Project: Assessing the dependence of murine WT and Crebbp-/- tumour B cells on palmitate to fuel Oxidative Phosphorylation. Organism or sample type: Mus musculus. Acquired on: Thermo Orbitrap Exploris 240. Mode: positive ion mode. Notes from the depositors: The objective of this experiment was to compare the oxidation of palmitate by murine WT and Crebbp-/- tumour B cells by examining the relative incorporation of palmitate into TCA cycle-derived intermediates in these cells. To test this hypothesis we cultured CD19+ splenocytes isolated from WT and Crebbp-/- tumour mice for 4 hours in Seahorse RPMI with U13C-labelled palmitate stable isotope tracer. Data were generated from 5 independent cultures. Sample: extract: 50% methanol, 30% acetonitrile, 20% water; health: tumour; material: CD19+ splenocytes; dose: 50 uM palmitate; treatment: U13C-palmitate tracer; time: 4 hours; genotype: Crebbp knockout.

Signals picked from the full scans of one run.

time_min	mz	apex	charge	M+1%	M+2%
15.95	234.077	2.6e6	-	-	-
15.95	112.087	1.5e6	-	-	-
16.01	171.113	1.9e6	-	-	-
16.03	100.076	6.1e6	-	-	-
16.16	112.087	1.6e6	-	-	-
16.16	104.071	1.2e6	-	-	-
16.21	212.095	3.8e7	-	-	-
16.21	171.113	1.9e6	-	-	-
16.22	100.076	6.2e6	-	-	-
16.31	100.076	6.1e6	-	-	-
16.36	212.095	4.1e7	-	-	-
16.37	104.071	1.2e6	-	-	-
16.37	95.061	1.2e6	-	-	-
16.42	100.076	6.1e6	-	-	-
16.46	171.113	2.1e6	-	-	-
16.46	406.189	1.2e6	-	-	-
16.55	100.076	6.3e6	-	-	-
16.70	171.113	2.1e6	-	-	-
16.75	104.071	1.3e6	-	-	-
16.77	100.076	6.4e6	-	-	-
16.90	100.076	6.3e6	-	-	-
16.95	212.095	4.9e7	-	-	-
16.97	171.113	2.0e6	-	-	-
17.04	100.076	6.5e6	-	-	-
17.08	194.085	1.3e6	-	-	-
17.13	194.118	1.1e6	-	-	-
17.17	104.071	1.3e6	-	-	-
17.22	104.071	1.3e6	-	-	-
17.37	194.085	1.2e6	-	-	-
17.42	171.113	2.2e6	-	-	-
17.42	194.085	1.2e6	-	-	-
17.48	202.078	1.4e6	-	-	-
17.55	212.095	5.6e7	-	-	-
17.63	214.091	2.8e6	-	-	-
17.65	171.113	2.2e6	-	-	-
17.68	104.071	1.3e6	-	-	-
17.70	212.095	5.9e7	1	8	1
17.70	194.085	1.3e6	1	9	-
17.71	100.076	6.7e6	-	-	-
17.75	100.076	6.2e6	-	-	-
17.78	100.076	6.5e6	-	-	-
17.79	112.087	1.4e6	-	-	-
17.86	194.085	1.3e6	-	-	-
17.89	100.076	6.3e6	-	-	-
17.89	112.087	1.3e6	-	-	-
17.91	214.091	2.8e6	-	-	-
17.91	171.113	2.1e6	-	-	-
17.91	194.085	1.3e6	-	-	-
17.94	100.076	6.7e6	-	-	-
18.09	171.113	2.2e6	-	-	-
18.09	194.085	1.3e6	-	-	-
18.22	100.076	6.8e6	-	-	-
18.27	212.095	5.5e7	-	-	-
18.29	194.085	1.2e6	-	-	-
18.36	171.113	2.1e6	-	-	-
18.37	104.071	1.2e6	-	-	-
18.44	171.113	2.1e6	-	-	-
18.47	100.076	6.7e6	-	-	-
18.78	100.076	6.3e6	-	-	-
18.82	171.113	1.7e6	-	-	-
19.03	100.076	6.6e6	1	0	-
19.07	171.113	2.0e6	-	-	-
19.16	234.077	4.9e6	1	8	5
19.18	104.071	1.4e6	-	-	-
19.20	171.113	2.3e6	-	-	-
19.20	383.218	1.8e6	1	21	3
19.21	276.196	3.2e6	1	19	2
19.21	338.342	1.4e6	1	24	-
19.23	228.196	3.6e6	1	13	-
19.26	161.107	1.9e6	-	-	-
19.26	95.061	1.5e6	1	6	-
19.27	112.087	2.0e6	-	-	-
19.27	405.200	1.2e6	1	22	-
19.29	100.076	6.2e6	-	-	-
19.42	100.076	5.1e6	-	-	-
19.61	171.113	1.7e6	-	-	-
19.75	85.076	1.8e6	-	-	-
19.77	100.076	5.5e6	-	-	-
19.80	171.113	1.9e6	-	-	-
19.80	175.123	1.2e6	-	-	-
19.88	171.113	1.9e6	-	-	-
19.94	85.076	1.4e6	-	-	-
20.00	171.113	2.0e6	-	-	-
20.02	212.095	1.1e7	-	-	-
20.02	175.123	1.5e6	-	-	-
20.08	100.076	5.8e6	-	-	-
20.16	171.113	2.0e6	-	-	-
20.16	175.123	1.6e6	-	-	-
20.18	212.095	1.1e7	-	-	-
20.19	147.092	1.1e6	-	-	-
20.24	147.092	1.2e6	-	-	-
20.26	175.123	1.6e6	-	-	-
20.27	171.113	2.1e6	-	-	-
20.32	212.095	1.1e7	-	-	-
20.33	147.092	1.2e6	-	-	-
20.40	171.113	2.2e6	-	-	-
20.43	85.076	1.7e6	1	4	-
20.46	175.123	1.6e6	-	-	-
20.49	100.076	5.7e6	-	-	-
20.49	171.113	2.3e6	-	-	-
20.51	202.078	1.3e6	-	-	-
20.53	175.123	1.6e6	-	-	-
20.53	147.092	1.2e6	-	-	-
20.54	85.076	1.2e6	-	-	-
20.57	212.095	1.2e7	-	-	-
20.67	175.123	1.6e6	-	-	-
20.70	100.076	6.1e6	-	-	-
20.70	85.076	1.8e6	-	-	-
20.75	212.095	1.3e7	-	-	-
20.75	147.092	1.3e6	-	-	-
20.76	100.076	6.3e6	-	-	-
20.82	171.113	2.5e6	-	-	-
20.86	161.107	3.2e6	-	-	-
20.86	175.123	1.6e6	-	-	-
20.93	100.076	6.2e6	-	-	-
20.93	85.076	3.0e6	1	4	-
20.93	171.113	2.6e6	-	-	-
20.93	147.092	1.2e6	-	-	-
20.93	103.087	1.2e6	1	4	-
20.97	85.076	2.0e6	1	6	-
21.03	100.076	6.0e6	-	-	-
21.04	212.095	1.4e7	1	0	-
21.04	171.113	2.8e6	-	-	-
21.11	171.113	2.8e6	-	-	-
21.12	100.076	6.0e6	-	-	-
21.12	147.092	1.2e6	-	-	-
21.17	85.076	1.4e6	-	-	-
21.19	212.095	1.4e7	-	-	-
21.25	85.076	2.5e6	-	-	-
21.25	315.301	1.4e6	1	20	2
21.25	103.087	1.1e6	-	-	-
21.31	171.113	2.9e6	-	-	-
21.33	212.095	1.5e7	-	-	-
21.33	100.076	6.1e6	-	-	-
21.41	104.071	1.3e6	-	-	-
21.44	85.076	2.1e6	-	-	-
21.47	100.076	5.7e6	-	-	-
21.47	175.123	1.5e6	-	-	-
21.48	212.095	1.5e7	-	-	-
21.50	100.076	5.6e6	-	-	-
21.53	85.076	1.5e6	-	-	-
21.56	212.095	1.6e7	-	-	-
21.58	100.076	5.7e6	-	-	-
21.77	212.095	1.8e7	-	-	-
21.77	171.113	3.0e6	-	-	-
21.89	100.076	5.7e6	-	-	-
21.91	212.095	1.7e7	-	-	-
21.97	100.076	5.4e6	-	-	-
22.05	104.071	1.4e6	-	-	-
22.07	112.087	1.5e6	-	-	-
22.08	212.095	1.8e7	-	-	-
22.08	171.113	3.1e6	-	-	-
22.18	171.113	3.1e6	-	-	-
22.21	212.095	1.8e7	-	-	-
22.29	212.095	1.9e7	-	-	-
22.32	100.076	5.6e6	-	-	-
22.37	175.123	1.3e6	-	-	-
22.38	212.095	2.0e7	-	-	-
22.38	171.113	3.2e6	-	-	-
22.40	104.071	1.5e6	-	-	-
22.41	100.076	5.5e6	-	-	-
22.54	100.076	5.3e6	-	-	-
22.54	175.123	1.3e6	-	-	-
22.59	171.113	3.2e6	-	-	-
22.73	212.095	2.0e7	-	-	-
22.79	85.076	1.8e6	-	-	-
22.81	100.076	5.3e6	-	-	-
22.90	212.095	2.1e7	-	-	-
22.95	175.123	1.3e6	-	-	-
